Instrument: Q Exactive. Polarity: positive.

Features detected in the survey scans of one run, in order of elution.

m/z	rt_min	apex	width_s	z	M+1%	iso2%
147.169	13.60	4.5e4	28	-	-	-
154.124	13.62	2.5e5	20	-	-	-
199.091	13.62	1.1e5	20	-	-	-
90.095	13.62	7.8e4	20	-	-	-
131.090	13.62	7.5e4	20	-	-	-
191.077	13.62	5.1e4	17	-	-	-
136.062	13.65	4.6e5	49	-	-	-
136.100	13.65	9.6e4	20	-	-	-
177.109	13.65	7.4e4	19	-	-	-
154.130	13.65	6.8e4	19	-	-	-
366.214	13.65	5.4e4	19	-	-	-
247.184	13.65	4.4e4	25	-	-	-
127.062	13.73	2.8e5	100	-	-	-
234.982	13.73	9.1e4	12	-	-	-
857.168	13.73	4.7e4	14	2	109	-
779.426	13.75	1.2e5	31	-	-	-
176.139	13.78	7.1e4	114	-	-	-
857.568	13.78	5.7e4	26	-	-	-
714.642	13.80	1.9e5	29	-	-	-
714.558	13.83	1.4e5	12	-	-	-
779.518	13.83	1.3e5	17	-	-	-
779.336	13.83	9.2e4	14	-	-	-
714.475	13.83	7.2e4	34	2	121	-
779.608	13.85	1.3e5	40	-	-	-
714.892	13.85	8.5e4	32	-	-	-
476.196	13.85	7.9e4	12	-	-	-
70.065	13.85	6.7e4	12	-	-	-
367.134	13.91	2.9e5	12	1	16	-
175.111	13.91	2.0e5	9	-	-	-
555.146	13.91	1.6e5	12	1	24	-
779.700	13.91	1.2e5	35	-	-	-
425.140	13.91	6.1e4	9	-	-	-
681.098	13.91	5.7e4	11	-	-	-
714.391	13.91	4.9e4	25	-	-	-
492.182	13.91	4.7e4	8	-	-	-
779.245	13.91	3.9e4	18	-	-	-
366.040	13.93	4.3e5	20	1	14	-
380.129	13.93	1.6e5	11	-	-	-
385.072	13.93	1.5e5	17	1	28	13
194.045	13.93	1.5e5	15	-	-	-
212.055	13.93	1.4e5	12	-	-	-
258.060	13.93	1.2e5	14	-	-	-
660.172	13.93	1.2e5	11	1	33	-
407.054	13.93	9.7e4	18	-	-	-
857.469	13.93	8.4e4	12	-	-	-
382.014	13.93	8.3e4	18	-	-	-
857.268	13.93	7.2e4	11	-	-	-
401.049	13.93	6.0e4	17	-	-	-
339.103	13.93	5.5e4	12	-	-	-
830.755	13.93	4.8e4	9	-	-	-
73.902	13.93	4.8e4	8	-	-	-
240.050	13.93	4.7e4	14	-	-	-
779.973	13.93	4.7e4	37	-	-	-
422.036	13.93	4.6e4	12	-	-	-
561.960	13.93	4.6e4	34	-	-	-
709.091	13.93	4.0e4	15	-	-	-
578.989	13.93	4.0e4	22	-	-	-
429.036	13.93	4.0e4	17	-	-	-
952.744	13.93	3.9e4	23	-	-	-
276.071	13.96	2.3e5	14	1	12	-
714.726	13.96	1.9e5	6	-	-	-
286.055	13.96	1.8e5	15	-	-	-
687.110	13.96	1.8e5	12	1	24	-
779.791	13.96	1.2e5	14	-	-	-
779.882	13.96	1.1e5	17	1	56	-
322.056	13.96	6.5e4	12	-	-	-
712.220	13.96	4.8e4	9	-	-	-
988.706	13.96	4.5e4	22	-	-	-
155.107	13.96	4.4e4	234	-	-	-
703.080	13.96	3.9e4	8	-	-	-
175.111	13.98	4.2e5	12	-	-	-
124.087	13.98	2.4e5	149	-	-	-
388.022	13.98	1.2e5	21	-	-	-
367.094	13.98	1.0e5	40	-	-	-
857.369	13.98	8.7e4	28	-	-	-
199.143	13.98	4.3e4	21	-	-	-
442.022	13.98	4.0e4	20	-	-	-
518.172	14.01	1.1e5	17	-	-	-
420.318	14.01	1.0e5	502	-	-	-
185.118	14.01	1.0e5	12	-	-	-
464.004	14.01	5.7e4	17	-	-	-
781.155	14.01	5.4e4	14	-	-	-
73.064	14.01	5.3e4	9	-	-	-
296.131	14.01	5.1e4	28	-	-	-
175.108	14.03	1.4e5	17	-	-	-
175.055	14.03	1.2e5	11	-	-	-
83.060	14.06	2.1e5	97	-	-	-
175.059	14.06	1.7e5	17	-	-	-
75.075	14.06	1.1e5	25	-	-	-
715.059	14.06	6.0e4	21	-	-	-
175.101	14.06	4.2e4	24	-	-	-
165.068	14.06	3.9e4	276	-	-	-
130.098	14.08	3.6e5	28	-	-	-
70.065	14.08	3.5e5	24	-	-	-
184.130	14.08	3.2e5	26	-	-	-
558.003	14.08	1.9e5	24	-	-	-
157.109	14.08	7.9e4	26	-	-	-
213.075	14.08	5.6e4	21	-	-	-
174.874	14.08	4.2e4	24	-	-	-
219.109	14.08	3.9e4	23	-	-	-
